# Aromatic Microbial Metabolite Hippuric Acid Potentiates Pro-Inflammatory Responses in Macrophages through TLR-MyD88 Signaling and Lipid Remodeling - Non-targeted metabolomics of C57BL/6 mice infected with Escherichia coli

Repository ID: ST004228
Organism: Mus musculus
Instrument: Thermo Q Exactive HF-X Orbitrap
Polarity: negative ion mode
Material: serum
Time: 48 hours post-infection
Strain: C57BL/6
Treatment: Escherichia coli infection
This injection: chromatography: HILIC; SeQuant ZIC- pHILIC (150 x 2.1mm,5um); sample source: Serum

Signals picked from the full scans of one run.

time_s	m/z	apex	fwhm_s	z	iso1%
168	627.376	8.6e5	3	-	-
168	479.229	8.2e5	4	-	-
168	98.061	6.5e5	6	-	-
168	197.031	6.1e5	6	-	-
168	598.373	4.9e5	8	-	-
168	79.957	4.3e5	3	-	-
168	113.061	4.2e5	9	-	-
168	544.269	4.1e5	8	-	-
168	217.108	3.5e5	11	-	-
168	481.314	3.4e5	11	-	-
168	193.035	3.3e5	4	-	-
168	187.061	3.3e5	15	-	-
168	550.316	3.2e5	20	-	-
169	417.213	2.7e6	6	1	17
169	160.070	2.5e6	6	-	-
169	175.072	1.9e6	4	-	-
169	122.025	1.1e6	4	-	-
169	103.031	9.1e5	3	-	-
169	213.002	5.8e5	4	-	-
169	261.079	5.8e5	4	-	-
169	230.116	4.6e5	9	-	-
169	80.965	2.8e5	11	-	-
170	138.056	2.4e6	6	-	-
170	321.147	1.7e6	6	-	-
170	222.044	2.8e5	6	-	-
171	103.004	2.2e6	7	-	-
171	167.046	4.7e5	11	-	-
171	112.971	4.0e5	6	-	-
171	393.192	3.4e5	8	-	-
171	246.905	2.4e5	35	-	-
172	429.177	2.1e6	8	1	21
172	404.193	1.6e6	8	1	23
172	124.007	6.9e5	8	-	-
172	177.041	6.2e5	10	-	-
172	246.153	4.6e5	7	-	-
172	469.253	3.0e5	8	-	-
172	211.134	2.2e5	10	-	-
173	194.087	1.0e6	9	2	20
173	133.058	5.9e5	7	-	-
173	271.155	5.9e5	9	-	-
173	389.182	4.9e5	8	-	-
173	135.074	3.1e5	8	-	-
173	263.060	3.0e5	9	-	-
173	90.019	2.8e5	6	-	-
173	540.331	2.2e5	12	-	-
175	91.022	3.5e6	4	-	-
175	153.019	1.5e6	7	-	-
175	381.680	4.5e5	12	-	-
176	114.069	1.2e6	8	-	-
177	155.002	1.6e6	9	-	-
177	229.145	8.8e5	9	-	-
177	763.365	3.1e5	11	-	-
177	225.150	2.7e5	9	-	-
177	238.109	2.2e5	16	-	-
178	187.007	3.1e6	12	-	-
178	381.178	1.2e6	12	-	-
178	231.078	6.2e5	8	-	-
178	87.011	4.4e5	12	-	-
178	379.245	3.7e5	13	-	-
178	186.056	2.2e5	7	-	-
179	138.020	3.3e6	57	-	-
179	158.061	4.7e5	8	-	-
179	124.053	3.3e5	9	-	-
179	455.220	2.3e5	18	-	-
180	304.123	3.6e5	10	-	-
181	117.056	3.8e6	10	-	-
181	207.095	1.9e6	10	2	25
181	376.226	3.9e5	16	-	-
181	151.558	2.4e5	10	-	-
182	378.242	1.9e6	19	-	-
182	415.198	1.8e6	11	1	20
182	254.070	7.6e5	9	-	-
182	417.119	2.7e5	10	-	-
182	186.041	2.7e5	11	-	-
184	115.076	2.5e6	10	-	-
184	215.104	5.9e5	10	-	-
184	170.997	4.1e5	36	-	-
184	100.040	2.7e5	8	-	-
185	91.022	3.6e6	18	-	-
185	210.088	6.7e5	15	-	-
185	180.034	6.4e5	16	-	-
185	380.257	5.3e5	27	-	-
185	326.107	3.5e5	11	-	-
185	197.064	2.7e5	11	-	-
185	82.030	2.7e5	11	-	-
185	296.617	2.2e5	16	-	-
186	162.550	3.5e5	10	-	-
186	75.014	3.5e5	22	-	-
186	244.908	2.1e5	41	-	-
187	190.051	2.6e5	10	-	-
188	130.051	2.3e6	6	1	7
188	160.061	4.6e5	11	-	-
189	75.009	2.2e6	8	-	-
189	232.119	7.0e5	10	-	-
190	117.056	2.8e6	20	-	-
190	179.035	1.7e6	11	1	10
190	197.032	1.6e6	24	1	7
190	293.078	4.0e5	10	-	-
191	115.076	2.5e6	6	-	-
191	147.066	9.6e5	31	-	-
